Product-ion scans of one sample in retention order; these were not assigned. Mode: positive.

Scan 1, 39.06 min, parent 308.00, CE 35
280.01; 100
244.04; 88
265.93; 53
202.00; 28
245.13; 12
175.01; 9
209.10; 8
208.07; 7
180.04; 3
237.99; 3
216.10; 2

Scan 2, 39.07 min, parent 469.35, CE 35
357.28; 100
335.32; 35
451.15; 11
135.01; 10
400.95; 8
422.99; 8
301.24; 6
427.40; 6
460.44; 5
437.12; 5
411.34; 3
372.49; 3
405.37; 3
400.19; 3
282.58; 3
409.17; 3
402.07; 2
456.99; 2

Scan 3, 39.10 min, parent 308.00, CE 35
280.02; 100
244.07; 90
266.00; 55
201.98; 30
245.05; 12
209.08; 10
174.99; 8
208.11; 7
180.14; 3
238.05; 3
216.08; 3

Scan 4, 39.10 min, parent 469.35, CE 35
357.28; 100
335.30; 29
451.29; 13
135.06; 9
301.30; 8
423.08; 5
400.94; 5
408.74; 4
332.95; 4
453.84; 3
437.28; 3
395.53; 3
301.98; 3
425.16; 2
461.13; 2

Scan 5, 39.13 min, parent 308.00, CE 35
280.02; 100
244.03; 83
266.07; 54
202.08; 26
245.05; 11
209.10; 8
208.08; 7
174.99; 7
180.15; 4
237.93; 2
216.10; 2

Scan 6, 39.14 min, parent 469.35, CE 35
357.33; 100
335.33; 28
135.05; 11
301.36; 8
450.95; 7
422.90; 6
444.84; 6
451.58; 6
401.05; 5
437.34; 4
425.95; 3
459.87; 3
395.01; 3

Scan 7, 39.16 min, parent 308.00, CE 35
280.03; 100
244.06; 89
265.97; 53
202.01; 27
245.05; 12
209.10; 9
175.02; 8
208.08; 8
180.09; 3
238.01; 3
222.96; 2
216.05; 2

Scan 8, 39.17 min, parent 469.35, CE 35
357.21; 100
335.38; 26
451.20; 11
134.99; 9
301.20; 8
437.24; 4
422.73; 4
395.25; 4
400.96; 3
423.37; 3
444.97; 3
454.16; 3
460.30; 2
333.20; 2
413.26; 2
442.07; 2
411.08; 2
438.76; 2

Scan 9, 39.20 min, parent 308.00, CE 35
280.02; 100
244.07; 88
265.96; 55
202.09; 27
245.13; 13
209.06; 9
175.07; 8
208.06; 7
180.11; 3
238.08; 3
223.04; 2

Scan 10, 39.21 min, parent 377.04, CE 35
308.99; 100
308.00; 30

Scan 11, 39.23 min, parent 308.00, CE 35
279.98; 100
244.05; 87
265.95; 52
201.96; 30
245.11; 12
209.10; 9
175.02; 8
208.09; 7
180.00; 3
223.03; 3
238.10; 3

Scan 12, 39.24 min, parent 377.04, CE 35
308.99; 100
307.98; 30

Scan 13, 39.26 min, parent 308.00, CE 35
280.02; 100
244.05; 87
265.94; 56
202.00; 29
245.06; 12
209.12; 10
175.00; 9
208.09; 7
238.03; 4
180.16; 3
216.08; 2

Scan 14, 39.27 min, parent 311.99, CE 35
284.00; 100
246.05; 58
269.89; 53
248.08; 30
204.00; 21
247.12; 14
283.18; 10
206.02; 9
211.12; 7
177.09; 6
249.16; 5
210.12; 5
209.09; 3
245.17; 3
179.06; 3
208.07; 3
227.10; 3
242.07; 2

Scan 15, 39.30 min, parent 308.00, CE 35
280.01; 100
244.05; 89
265.97; 52
202.02; 29
245.07; 13
209.16; 9
208.08; 8
175.02; 7
180.13; 4
238.03; 3
216.17; 2
223.06; 2

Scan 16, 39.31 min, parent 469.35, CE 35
357.25; 100
335.32; 28
135.09; 12
451.20; 11
301.34; 9
400.94; 6
437.39; 4
422.97; 4
454.21; 2
409.08; 2
345.12; 2

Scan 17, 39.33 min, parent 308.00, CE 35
280.00; 100
244.05; 83
266.03; 52
202.05; 28
245.04; 11
175.09; 9
209.08; 9
208.08; 7
180.14; 3
216.10; 3
238.03; 3

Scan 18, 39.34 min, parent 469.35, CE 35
357.23; 100
335.34; 23
135.04; 9
451.31; 8
301.22; 6
401.03; 5
454.33; 4
409.33; 4
422.49; 3
437.16; 2
423.33; 2

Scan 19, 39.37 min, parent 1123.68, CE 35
1065.63; 100
1105.64; 23
994.59; 7
1037.66; 4
1066.58; 4
1095.66; 3
863.47; 2

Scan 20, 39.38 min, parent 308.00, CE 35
279.98; 100
244.03; 88
266.01; 50
202.06; 28
245.07; 13
209.10; 9
175.10; 9
208.11; 8
180.07; 4
238.08; 3
216.06; 2
223.06; 2

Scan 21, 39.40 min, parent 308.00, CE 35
280.01; 100
244.07; 87
266.02; 53
201.97; 29
245.10; 12
174.95; 8
209.15; 8
208.06; 8
180.08; 3
238.06; 3

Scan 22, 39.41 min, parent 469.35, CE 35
357.33; 100
335.33; 30
135.12; 11
451.25; 11
301.28; 8
400.81; 5
454.16; 4
437.17; 4
423.32; 3
452.26; 3
445.43; 2
395.23; 2

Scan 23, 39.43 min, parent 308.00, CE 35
280.00; 100
244.07; 89
265.96; 52
202.07; 31
245.06; 12
175.01; 9
209.18; 9
208.09; 8
180.15; 4
237.98; 3
216.07; 2

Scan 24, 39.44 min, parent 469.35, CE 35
357.28; 100
335.32; 32
451.18; 11
135.07; 9
437.18; 6
400.97; 5
301.39; 3
422.94; 3
333.07; 3
395.48; 2
460.12; 2

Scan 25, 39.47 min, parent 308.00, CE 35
279.99; 100
244.07; 84
265.94; 54
201.99; 27
245.13; 11
209.11; 9
175.04; 8
208.08; 7
238.04; 3
180.18; 3
223.05; 2
216.02; 2

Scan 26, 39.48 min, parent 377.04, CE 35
308.98; 100
307.99; 31

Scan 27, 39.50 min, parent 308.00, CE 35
280.01; 100
244.05; 86
265.92; 54
201.99; 27
245.14; 13
175.07; 8
209.12; 8
208.11; 8
180.05; 4
238.10; 3
216.14; 2

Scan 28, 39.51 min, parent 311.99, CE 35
284.00; 100
246.05; 59
269.95; 58
248.07; 30
203.98; 21
247.08; 11
283.34; 11
206.00; 9
211.08; 7
177.10; 6
210.12; 6
249.15; 4
208.18; 4
209.11; 4
241.97; 3
227.01; 3
179.01; 2
182.15; 2

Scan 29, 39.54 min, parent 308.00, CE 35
279.99; 100
244.03; 89
265.94; 52
201.98; 30
245.12; 13
175.00; 10
209.12; 9
208.07; 8
180.10; 3
238.10; 3
216.07; 2
222.92; 2

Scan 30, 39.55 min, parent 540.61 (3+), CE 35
736.71; 100
491.43; 21
523.25; 9
482.86; 8
680.18; 8
525.65; 6
327.26; 6
418.55; 5
472.90; 4
497.71; 4
736.03; 4
506.09; 4
494.64; 4
457.42; 3
369.64; 3
440.20; 3
480.58; 3
510.08; 3

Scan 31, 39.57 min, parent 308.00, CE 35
280.00; 100
244.02; 87
265.94; 52
202.01; 27
245.13; 12
209.19; 9
175.02; 8
208.06; 7
180.11; 3
238.03; 3
223.04; 2

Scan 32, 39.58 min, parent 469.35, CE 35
357.29; 100
335.30; 26
135.00; 9
451.24; 8
301.34; 6
437.27; 6
460.14; 4
422.82; 4
401.26; 3
400.49; 3
333.01; 2
315.41; 2

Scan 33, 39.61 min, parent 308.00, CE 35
280.01; 100
244.03; 88
265.95; 57
202.08; 30
245.05; 11
174.98; 9
209.17; 9
208.11; 7
238.06; 3
180.15; 3
223.11; 2

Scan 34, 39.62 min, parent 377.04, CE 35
308.96; 100
307.98; 32

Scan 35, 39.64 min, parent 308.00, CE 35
280.01; 100
244.04; 92
265.97; 57
202.08; 30
245.11; 13
174.99; 9
209.13; 8
208.07; 8
180.04; 3
238.00; 3
216.10; 2

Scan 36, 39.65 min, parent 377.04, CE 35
308.99; 100
308.01; 30

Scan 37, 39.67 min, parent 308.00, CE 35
280.02; 100
244.06; 85
265.96; 54
201.98; 26
245.04; 11
209.18; 9
175.09; 9
208.08; 7
180.04; 4
223.06; 2
238.06; 2
216.09; 2

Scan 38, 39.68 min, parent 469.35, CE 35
357.23; 100
335.25; 31
451.23; 13
135.02; 11
400.85; 9
422.95; 7
301.36; 6
437.38; 3
333.03; 3
411.15; 3
315.16; 3
441.33; 3
459.79; 2
409.21; 2
423.65; 2
362.42; 2
439.47; 2

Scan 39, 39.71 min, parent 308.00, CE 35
279.98; 100
244.05; 93
265.93; 56
202.00; 29
245.05; 12
209.10; 10
175.10; 8
208.10; 8
180.06; 3
237.97; 3
216.09; 2
222.96; 2

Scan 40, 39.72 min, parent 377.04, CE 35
309.01; 100
308.00; 30

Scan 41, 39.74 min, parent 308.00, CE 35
280.00; 100
244.04; 88
265.95; 56
202.00; 30
245.06; 13
209.13; 9
174.96; 9
208.09; 7
180.16; 4
223.02; 3
238.06; 2
216.09; 2

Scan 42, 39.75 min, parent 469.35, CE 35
357.26; 100
335.31; 29
451.21; 17
135.05; 14
460.12; 14
422.98; 12
400.92; 6
333.01; 5
437.09; 4
452.23; 4
301.21; 4
350.76; 4
440.41; 4
411.11; 3
449.10; 3
433.12; 3
426.40; 3
292.95; 3

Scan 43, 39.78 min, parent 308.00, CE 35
280.02; 100
244.06; 86
266.02; 54
201.98; 30
245.12; 12
174.98; 8
208.09; 8
209.19; 7
238.03; 3
180.12; 3
223.06; 2

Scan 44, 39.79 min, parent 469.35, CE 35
357.26; 100
335.35; 25
451.33; 20
422.94; 15
400.71; 12
332.82; 8
134.99; 8
336.98; 6
441.57; 6
437.38; 6
426.22; 4
433.32; 4
459.87; 3
359.19; 3
413.40; 3
412.36; 3
390.22; 2
171.05; 2

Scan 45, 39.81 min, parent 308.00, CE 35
280.01; 100
244.08; 93
266.01; 52
202.07; 29
245.09; 12
209.09; 8
175.00; 8
208.08; 7
180.14; 3
238.05; 3
222.97; 2
215.96; 2

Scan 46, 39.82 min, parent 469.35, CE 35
357.33; 100
335.29; 37
451.15; 24
423.09; 18
401.00; 17
301.34; 13
333.13; 11
452.01; 9
134.91; 9
413.39; 5
352.25; 5
331.18; 5
371.19; 5
309.32; 5
317.40; 5
459.99; 5
437.51; 5
261.12; 4

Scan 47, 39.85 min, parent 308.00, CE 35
280.09; 100
244.02; 88
266.02; 51
201.98; 27
245.12; 11
174.99; 9
209.12; 8
208.08; 7
180.12; 3
237.96; 3
222.95; 2
216.10; 2

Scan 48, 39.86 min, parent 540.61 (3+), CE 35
523.21; 100
736.41; 75
327.24; 73
491.19; 26
522.51; 25
453.37; 23
482.80; 22
525.49; 21
872.49; 19
494.84; 18
509.65; 17
404.85; 15
449.36; 14
531.81; 14
483.54; 14
458.13; 14
496.27; 12
347.12; 11

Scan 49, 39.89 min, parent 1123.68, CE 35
1065.60; 100
1105.63; 24
994.59; 8
1037.68; 4
1095.65; 3
1066.71; 3
863.48; 3

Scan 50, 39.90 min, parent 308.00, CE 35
280.02; 100
244.07; 88
265.94; 55
202.06; 29
245.14; 13
209.11; 9
175.08; 9
208.07; 7
180.02; 3
238.03; 3
216.08; 2
222.95; 2

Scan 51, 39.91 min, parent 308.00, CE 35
280.02; 100
244.04; 87
265.95; 54
202.08; 28
245.07; 11
209.10; 10
174.97; 9
208.08; 7
180.09; 3
238.07; 3
223.01; 2

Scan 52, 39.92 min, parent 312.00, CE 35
284.00; 100
246.07; 61
270.04; 48
248.05; 30
203.99; 19
247.06; 13
283.17; 10
206.06; 9
211.07; 7
176.99; 6
210.10; 6
269.27; 5
249.14; 5
245.25; 4
209.17; 4
241.96; 3
179.04; 3
208.18; 3

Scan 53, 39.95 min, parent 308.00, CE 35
280.04; 100
244.06; 86
265.94; 52
201.99; 27
245.07; 12
174.95; 9
209.17; 9
208.10; 7
180.12; 3
237.95; 3
216.11; 3
223.06; 2

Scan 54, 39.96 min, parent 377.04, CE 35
309.02; 100
308.00; 30

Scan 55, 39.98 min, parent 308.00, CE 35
280.02; 100
244.06; 90
265.97; 54
202.01; 30
245.05; 13
209.11; 9
175.01; 9
208.08; 8
180.09; 3
237.98; 3
223.00; 2

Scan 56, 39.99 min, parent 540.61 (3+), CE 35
736.49; 100
519.49; 89
523.10; 77
482.93; 43
403.15; 38
377.94; 33
327.25; 32
493.90; 31
491.11; 29
531.24; 25
525.75; 25
505.88; 24
513.07; 23
503.19; 22
504.90; 21
440.22; 20
472.66; 20
496.46; 20

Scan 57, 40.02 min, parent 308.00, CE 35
280.00; 100
244.07; 88
265.94; 54
202.06; 29
245.15; 12
174.98; 9
209.10; 9
208.08; 8
237.97; 4
180.08; 3
215.99; 3

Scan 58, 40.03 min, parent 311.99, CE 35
283.97; 100
246.02; 69
269.86; 56
248.07; 33
203.99; 21
283.20; 14
247.08; 13
205.97; 11
210.10; 7
211.06; 7
177.02; 6
249.13; 5
209.11; 4
179.00; 3
242.02; 3
208.08; 3
227.14; 3
182.17; 2

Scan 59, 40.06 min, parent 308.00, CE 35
280.02; 100
244.04; 85
266.02; 55
201.98; 28
245.13; 12
209.16; 8
175.10; 8
208.07; 7
238.03; 3
180.12; 3
222.97; 2
216.08; 2

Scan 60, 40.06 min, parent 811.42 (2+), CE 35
736.63; 100
680.14; 52
737.48; 22
1164.51; 16
788.60; 12
1165.55; 12
666.12; 12
787.87; 10
723.13; 9
681.05; 8
793.24; 8
1065.49; 7
1221.56; 7
801.79; 6
794.08; 6
722.40; 6
1222.60; 5
1066.50; 5

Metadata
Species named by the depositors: Hevea brasiliensis
Instrument: LTQ-FT (Thermo Fisher Scientific)
Sample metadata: isolate: KDRI2022_MSR1_SSP002; organism: Hevea brasiliensis; tissue: leaf
Data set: Hevea brasiliensis leaf metabolite analysis
